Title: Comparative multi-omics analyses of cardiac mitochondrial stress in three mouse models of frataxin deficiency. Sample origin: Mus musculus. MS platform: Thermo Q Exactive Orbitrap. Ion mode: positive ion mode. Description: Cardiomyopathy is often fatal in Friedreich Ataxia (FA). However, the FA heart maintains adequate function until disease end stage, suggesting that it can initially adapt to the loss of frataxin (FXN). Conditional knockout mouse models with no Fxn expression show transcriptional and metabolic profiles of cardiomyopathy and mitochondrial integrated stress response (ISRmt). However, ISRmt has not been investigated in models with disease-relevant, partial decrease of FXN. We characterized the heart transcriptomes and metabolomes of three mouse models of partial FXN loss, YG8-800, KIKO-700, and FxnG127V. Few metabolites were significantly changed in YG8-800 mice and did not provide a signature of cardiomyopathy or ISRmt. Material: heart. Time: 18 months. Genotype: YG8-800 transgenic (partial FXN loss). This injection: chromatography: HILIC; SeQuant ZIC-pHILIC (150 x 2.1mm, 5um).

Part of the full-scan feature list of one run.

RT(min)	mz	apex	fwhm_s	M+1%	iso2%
2.98	444.238	6.7e4	7	-	-
2.98	248.163	5.6e4	8	-	-
2.98	323.224	4.8e4	7	-	-
2.98	271.154	4.7e4	5	-	-
2.98	206.139	4.6e4	7	-	-
2.98	208.133	3.8e4	11	-	-
2.98	284.185	3.8e4	8	-	-
2.98	362.253	3.4e4	15	-	-
2.98	151.086	3.2e4	133	-	-
2.98	307.120	3.2e4	7	-	-
2.98	250.216	3.1e4	42	-	-
2.98	439.282	3.1e4	5	-	-
2.98	167.081	3.1e4	133	-	-
3.00	253.100	3.7e5	9	11	-
3.00	230.175	1.3e5	9	-	-
3.00	165.113	1.1e5	80	-	-
3.00	212.164	9.1e4	8	-	-
3.00	231.017	7.4e4	9	-	-
3.00	252.157	6.1e4	12	-	-
3.00	490.285	4.2e4	9	-	-
3.00	169.097	3.1e4	72	-	-
3.00	560.262	2.9e4	20	-	-
3.07	231.170	1.9e5	19	-	-
3.07	89.071	3.0e4	212	-	-
3.09	208.154	1.9e5	37	9	-
3.09	188.074	2.5e4	13	-	-
3.11	101.071	2.1e5	71	-	-
3.14	446.259	3.4e4	19	-	-
3.16	296.098	3.4e4	33	-	-
3.16	332.217	2.5e4	32	-	-
3.20	218.969	3.1e4	12	-	-
3.22	79.021	2.3e5	17	-	-
3.22	192.944	3.2e4	24	-	-
3.27	120.065	3.6e4	26	-	-
3.27	328.222	2.4e4	55	-	-
3.29	97.076	2.8e5	22	7	-
3.31	123.061	4.1e4	20	-	-
3.33	146.060	2.6e4	29	-	-
3.33	156.113	2.4e4	32	-	-
3.36	202.170	2.9e4	22	-	-
3.36	262.191	2.7e4	26	-	-
3.38	131.081	3.2e4	148	-	-
3.40	124.052	1.2e5	20	-	-
3.40	336.147	5.0e4	25	-	-
3.40	204.187	2.9e4	13	-	-
3.42	164.082	5.9e4	16	-	-
3.42	119.060	5.7e4	20	-	-
3.42	79.041	2.6e4	21	-	-
3.47	218.175	9.6e4	35	-	-
3.47	161.092	8.6e4	25	-	-
3.47	393.297	5.4e4	90	28	-
3.47	268.998	5.1e4	16	-	-
3.47	246.187	5.0e4	20	-	-
3.49	154.050	4.9e4	23	-	-
3.49	206.054	2.5e4	86	-	-
3.51	123.051	9.8e4	8	-	-
3.51	123.062	2.8e4	19	-	-
3.53	80.948	6.1e4	164	-	-
3.53	175.047	5.3e4	20	-	-
3.55	196.993	7.1e4	102	-	-
3.55	267.171	6.1e4	254	-	-
3.58	170.092	7.2e4	32	-	-
3.60	153.066	2.8e5	22	7	-
3.60	236.201	2.6e4	38	-	-
3.62	204.057	7.3e4	89	-	-
3.62	177.066	3.4e4	26	-	-
3.62	86.023	2.9e4	174	-	-
3.65	133.076	8.2e4	19	-	-
3.65	154.086	3.1e4	28	-	-
3.65	280.227	3.1e4	48	-	-
3.67	126.128	3.9e5	18	9	-
3.71	150.058	8.7e4	22	14	-
3.71	185.954	4.2e4	9	-	-
3.76	402.233	3.1e4	34	-	-
3.78	167.092	8.9e4	22	-	-
3.85	148.097	1.8e5	18	7	-
3.92	223.188	4.1e4	35	-	-
3.98	281.970	3.3e4	95	-	-
3.98	193.108	2.8e4	23	-	-
4.01	250.093	7.5e4	22	-	-
4.05	222.185	2.8e5	37	-	-
4.07	165.925	4.0e4	128	-	-
4.19	140.082	3.4e4	27	-	-
4.21	107.967	1.4e5	184	-	-
4.23	266.211	8.7e4	34	19	-
4.23	118.122	3.2e4	22	-	-
4.25	258.170	8.8e4	74	-	-
4.32	100.039	5.4e4	150	-	-
4.32	217.154	3.8e4	36	-	-
4.34	149.071	3.0e4	228	-	-
4.37	252.078	5.4e4	24	20	32
4.37	192.944	4.5e4	94	-	-
4.39	148.993	7.7e4	162	-	-
4.39	123.941	3.4e4	135	-	-
4.39	256.133	2.8e4	31	-	-
4.46	208.118	5.0e4	16	-	-
4.46	174.149	4.5e4	24	-	-
4.48	252.195	6.4e4	32	18	-
4.50	233.914	1.1e5	8	9	103
4.50	304.211	9.2e4	54	-	-
4.50	324.845	3.1e4	5	-	-
4.52	152.948	4.4e4	11	-	-
4.52	162.008	3.4e4	12	-	-
4.55	168.065	5.9e4	12	-	-
4.55	150.055	3.1e4	20	-	-
4.55	252.109	2.9e4	19	-	-
4.57	204.123	3.6e4	15	-	-
4.59	187.096	2.8e4	18	-	-
4.61	358.206	5.2e4	35	18	-
4.64	504.218	5.8e4	13	28	-
4.64	307.112	5.4e4	22	18	-
4.64	142.086	4.7e4	24	-	-
4.64	370.108	2.4e4	22	-	-
4.66	227.127	3.6e4	22	-	-
4.68	131.162	2.6e5	19	-	-
4.68	285.130	2.4e5	18	14	-
4.68	245.138	9.3e4	19	14	-
4.68	328.211	8.8e4	20	20	-
4.70	248.169	1.2e5	151	-	-
4.70	280.175	6.0e4	23	17	-
4.73	234.040	1.2e5	14	-	-
4.73	152.037	1.1e5	15	-	-
4.73	199.144	6.0e4	19	-	-
4.73	210.112	4.4e4	45	-	-
4.75	256.022	7.3e4	15	-	-
4.77	320.243	4.0e4	22	-	-
4.82	692.341	1.4e5	44	38	-
4.82	714.323	2.8e4	37	-	-
4.82	199.080	2.7e4	14	-	-
4.86	150.128	3.4e4	20	-	-
4.88	101.071	2.1e5	167	-	-
4.88	111.091	6.5e4	19	-	-
4.88	194.154	6.5e4	28	-	-
4.91	244.154	2.0e5	23	11	-
4.91	266.138	1.6e5	22	-	-
4.91	153.066	1.3e5	8	-	-
4.93	238.180	2.1e5	43	16	-
4.93	172.094	4.0e4	8	-	-
4.95	102.128	1.3e5	8	-	-
4.95	155.070	6.6e4	17	-	-
4.95	237.105	5.9e4	17	-	-
4.95	279.081	4.6e4	19	-	-
4.95	200.164	3.2e4	15	-	-
4.97	240.101	1.8e5	16	17	-
4.97	144.138	1.4e5	8	-	-
4.97	142.122	1.1e5	19	-	-
4.97	208.100	1.1e5	9	-	-
4.97	273.073	6.1e4	17	-	-
4.97	172.133	4.6e4	9	-	-
4.97	267.142	2.9e4	22	-	-
4.97	297.153	2.8e4	17	-	-
5.00	319.136	4.9e4	16	-	-
5.00	140.143	4.9e4	13	-	-
5.00	284.164	3.3e4	29	25	-
5.00	293.170	3.2e4	15	-	-
5.02	173.081	2.9e5	20	9	-
5.02	314.180	1.2e5	17	12	-
5.04	203.139	1.5e5	16	12	-
5.04	152.070	3.8e4	25	-	-
5.04	220.136	3.7e4	17	-	-
5.06	145.133	3.2e4	27	-	-
5.09	85.028	5.4e4	7	-	-
5.11	230.084	2.0e5	14	12	9
5.13	71.049	2.7e4	9	-	-
5.15	128.953	3.2e5	42	-	-
5.15	232.144	2.2e5	15	-	-
5.17	208.118	1.8e5	13	11	-
5.19	82.052	3.3e5	254	-	-
5.19	85.028	8.1e4	6	-	-
5.19	190.107	7.4e4	18	-	-
5.19	71.049	3.6e4	11	-	-
5.22	254.136	2.9e5	15	12	-
5.22	164.107	4.8e4	18	-	-
5.22	198.168	3.8e4	280	-	-
5.24	105.042	2.8e5	5	-	-
5.24	233.152	1.6e5	17	-	-
5.24	237.123	3.2e4	18	-	-
5.26	160.133	3.8e5	14	13	-
5.26	112.087	1.1e5	67	-	-
5.26	144.102	7.1e4	21	-	-
5.26	117.138	6.8e4	13	-	-
5.26	85.028	6.6e4	5	-	-
5.26	232.176	3.8e4	6	-	-
5.26	207.078	3.0e4	8	-	-
5.26	218.186	2.8e4	11	-	-
5.26	186.091	2.7e4	14	-	-
5.26	268.153	2.5e4	18	-	-
5.28	270.109	3.0e5	15	-	-
5.28	146.019	6.5e4	229	-	-
5.28	216.159	4.1e4	17	-	-
5.28	213.123	3.8e4	79	-	-
5.28	261.120	3.0e4	19	-	-
5.30	268.118	2.7e5	15	-	-
5.30	268.091	1.7e5	14	-	-
5.30	479.191	1.2e5	14	20	-
5.30	316.175	1.1e5	14	13	-
5.30	350.094	1.1e5	15	21	-
5.30	460.217	9.3e4	17	28	-
5.30	268.080	4.5e4	13	-	-
5.30	172.116	3.9e4	82	-	-
